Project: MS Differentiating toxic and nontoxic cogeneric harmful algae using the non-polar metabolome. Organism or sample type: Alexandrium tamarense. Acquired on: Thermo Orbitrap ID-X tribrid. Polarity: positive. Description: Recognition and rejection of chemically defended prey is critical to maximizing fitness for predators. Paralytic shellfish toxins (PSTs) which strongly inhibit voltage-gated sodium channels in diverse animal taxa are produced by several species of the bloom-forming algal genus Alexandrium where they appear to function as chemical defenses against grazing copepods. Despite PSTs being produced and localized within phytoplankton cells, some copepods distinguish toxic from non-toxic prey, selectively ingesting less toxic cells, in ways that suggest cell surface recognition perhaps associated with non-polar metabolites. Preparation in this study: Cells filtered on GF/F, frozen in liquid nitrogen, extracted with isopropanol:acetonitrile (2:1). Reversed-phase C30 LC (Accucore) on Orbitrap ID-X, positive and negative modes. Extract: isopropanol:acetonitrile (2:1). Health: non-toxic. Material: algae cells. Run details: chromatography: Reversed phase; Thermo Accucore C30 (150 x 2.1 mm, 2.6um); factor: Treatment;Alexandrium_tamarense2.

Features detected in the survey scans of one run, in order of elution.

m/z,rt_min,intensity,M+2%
787.715,9.15,2.1e6,12
866.854,9.15,1.1e6,21
926.817,9.15,1.0e6,-
836.806,9.16,1.9e6,20
1070.932,9.18,1.7e6,-
1009.820,9.18,7.9e5,33
834.791,9.19,3.3e6,-
413.266,9.19,1.6e6,-
839.747,9.19,7.6e5,-
1054.880,9.21,5.0e6,29
888.838,9.22,1.1e6,21
1500.253,9.24,1.1e6,72
761.621,9.24,8.4e5,24
954.849,9.24,1.3e6,-
1617.449,9.27,1.5e6,74
1405.251,9.27,8.1e5,59
808.776,9.28,1.7e6,17
906.848,9.28,1.4e6,21
934.880,9.28,1.1e6,-
928.833,9.29,3.4e6,24
1744.557,9.29,9.8e5,74
910.822,9.29,9.3e5,-
1030.880,9.30,4.1e6,21
1739.601,9.30,3.3e6,79
1081.899,9.30,1.5e6,8
1080.896,9.30,1.2e6,-
1713.585,9.30,1.1e6,79
1032.911,9.31,5.1e6,37
922.880,9.31,3.7e6,27
1096.948,9.31,2.0e6,27
857.757,9.31,1.7e6,25
891.527,9.31,9.1e5,25
936.896,9.32,2.2e6,23
1076.973,9.34,4.0e6,30
1090.989,9.34,2.1e6,43
962.853,9.34,1.6e6,26
806.796,9.34,1.3e6,19
1011.850,9.34,1.0e6,29
1395.265,9.35,2.4e6,48
1048.948,9.35,2.2e6,30
974.911,9.35,2.0e6,24
706.650,9.35,1.7e6,14
1148.979,9.35,1.6e6,-
988.927,9.35,1.5e6,27
909.788,9.35,1.3e6,25
1074.963,9.35,7.8e5,-
1122.964,9.37,3.9e6,-
1184.958,9.37,1.3e6,43
1127.919,9.37,7.5e5,-
1185.016,9.38,7.8e5,35
1100.979,9.39,1.5e6,-
1174.995,9.39,7.3e5,-
940.869,9.41,2.9e6,25
1006.880,9.41,2.4e6,23
1195.057,9.41,7.3e5,41
1072.948,9.42,1.8e6,-
1098.964,9.42,1.8e6,-
1129.935,9.42,1.1e6,25
935.804,9.42,1.1e6,23
1050.943,9.42,8.9e5,29
890.854,9.43,4.3e6,21
954.849,9.43,3.2e6,22
1177.010,9.43,2.1e6,-
906.885,9.43,1.6e6,20
1000.927,9.43,1.5e6,-
920.901,9.43,1.2e6,27
841.762,9.43,1.2e6,19
1014.943,9.43,1.1e6,-
960.932,9.43,7.7e5,26
880.870,9.44,2.2e6,16
537.524,9.44,8.4e5,-
948.932,9.44,7.2e5,35
894.885,9.45,1.4e6,22
815.747,9.45,1.3e6,19
934.916,9.45,1.1e6,25
458.420,9.47,8.5e5,-
1155.950,9.47,7.8e5,34
1126.995,9.48,1.3e6,-
1026.943,9.49,7.3e5,-
911.804,9.50,4.1e6,23
806.796,9.50,3.7e6,15
1076.979,9.50,2.9e6,-
1034.926,9.50,2.2e6,33
1102.995,9.50,2.0e6,38
1048.948,9.50,1.2e6,20
1795.663,9.50,1.1e6,79
1022.932,9.50,1.1e6,26
950.911,9.52,2.1e6,25
964.927,9.52,1.9e6,21
932.864,9.53,4.9e6,20
1359.266,9.53,1.8e6,61
770.681,9.54,3.8e6,18
982.880,9.54,3.7e6,25
279.159,9.54,1.5e6,-
1129.010,9.54,1.3e6,-
668.634,9.54,1.2e6,-
1421.282,9.54,1.0e6,69
371.316,9.55,2.0e6,-
1307.235,9.55,1.2e6,48
1179.024,9.55,1.1e6,36
1293.219,9.56,4.0e6,47
1100.979,9.56,2.8e6,-
369.352,9.56,2.0e6,-
1333.250,9.56,1.1e6,60
1917.803,9.56,9.2e5,84
338.342,9.56,8.9e5,-
1932.822,9.56,8.1e5,34
1267.203,9.57,1.9e6,46
984.896,9.58,1.3e6,17
1322.249,9.58,8.2e5,17
1028.958,9.58,2.8e6,32
1078.974,9.58,2.1e6,26
1042.974,9.58,1.8e6,29
1092.989,9.58,1.5e6,28
963.835,9.58,1.2e6,25
1013.851,9.58,1.0e6,40
892.869,9.60,1.9e6,21
908.901,9.60,1.1e6,18
922.916,9.60,8.8e5,22
1105.010,9.63,1.9e6,34
1131.026,9.63,1.8e6,35
1076.979,9.63,1.7e6,24
886.838,9.64,1.0e6,27
1050.964,9.64,8.3e5,29
1062.958,9.64,7.6e5,34
1004.958,9.66,2.6e6,26
939.835,9.66,1.5e6,23
1018.974,9.67,2.1e6,25
978.942,9.67,1.5e6,23
992.958,9.67,9.0e5,24
1233.089,9.67,7.8e5,43
1241.021,9.68,1.0e6,40
1111.000,9.68,7.2e5,34
1403.328,9.71,4.6e6,58
996.932,9.72,2.4e6,25
1377.313,9.74,3.1e6,56
1133.042,9.74,1.0e6,31
1088.958,9.74,9.2e5,27
920.901,9.74,8.5e5,21
1360.286,9.74,8.2e5,52
1334.271,9.75,1.6e6,55
1351.297,9.75,1.4e6,51
866.854,9.76,3.0e6,19
1105.010,9.76,1.2e6,25
1090.989,9.78,1.5e6,31
1261.120,9.78,1.3e6,48
988.927,9.80,8.8e5,15
1032.989,9.81,2.9e6,29
967.866,9.81,1.9e6,27
1047.005,9.81,1.9e6,27
936.896,9.82,4.3e6,24
1189.098,9.92,9.8e5,37
1255.912,10.02,8.6e5,39
922.916,10.08,9.7e5,20
1301.166,10.18,1.5e6,47
479.392,10.23,2.9e6,-
492.405,10.87,4.4e6,-
1269.234,10.88,1.4e6,51
493.408,11.12,1.5e6,-
413.266,11.32,3.4e6,-
301.141,11.70,1.5e6,-
414.270,11.70,9.5e5,-
922.786,11.74,3.3e6,17
876.802,11.74,2.7e6,25
822.755,11.74,2.6e6,14
848.770,11.74,2.4e6,-
850.786,11.74,2.1e6,18
894.755,11.74,1.9e6,-
868.739,11.74,1.9e6,30
896.770,11.74,1.5e6,20
968.770,11.74,1.5e6,8
794.724,11.74,1.0e6,28
940.739,11.74,7.6e5,-
814.620,11.75,4.5e6,14
658.541,11.75,1.7e6,-
730.541,11.75,1.6e6,-
912.729,11.75,1.3e6,41
772.573,11.75,1.2e6,-
786.588,11.75,1.1e6,-
918.755,11.75,1.0e6,-
846.755,11.75,9.6e5,-
818.724,11.75,9.5e5,10
872.604,11.75,8.6e5,-
684.556,11.75,8.5e5,-
630.509,11.75,8.3e5,-
873.607,11.75,7.9e5,-
872.771,11.75,7.8e5,-
886.692,11.75,7.4e5,-
678.509,11.75,7.4e5,-
886.619,11.75,7.2e5,-
770.851,11.76,1.2e6,-
362.926,11.76,1.1e6,-
908.698,11.76,9.8e5,-
226.951,11.77,2.3e6,-
430.914,11.77,1.8e6,-
566.889,11.77,1.3e6,-
498.901,11.77,1.3e6,-
702.864,11.77,1.2e6,-
634.876,11.77,9.7e5,-
800.604,11.86,1.6e6,14
